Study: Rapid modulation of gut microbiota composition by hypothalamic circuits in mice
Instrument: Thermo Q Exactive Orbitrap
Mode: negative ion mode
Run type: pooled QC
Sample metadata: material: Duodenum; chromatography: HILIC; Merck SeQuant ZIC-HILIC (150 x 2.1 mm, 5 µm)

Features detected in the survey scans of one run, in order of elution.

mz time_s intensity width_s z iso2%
181.9485 1943 2.0e4 33 - -
72.9432 1946 1.1e5 55 - -
229.0886 1946 3.9e4 26 - -
175.0620 1946 3.1e4 149 - -
177.0314 1946 2.7e4 42 - -
167.0110 1946 1.9e4 23 - -
120.9291 1946 1.7e4 20 - -
138.0321 1949 1.0e5 49 - -
91.0149 1949 6.6e4 16 - -
133.9967 1949 2.1e4 33 - -
183.0100 1953 3.4e4 23 - -
322.8388 1953 2.1e4 29 - -
113.0193 1953 1.9e4 33 - -
112.9557 1956 2.2e4 94 - -
66.0097 1959 4.2e5 55 - -
82.9724 1966 4.7e5 55 - -
183.0052 1966 1.4e5 120 - -
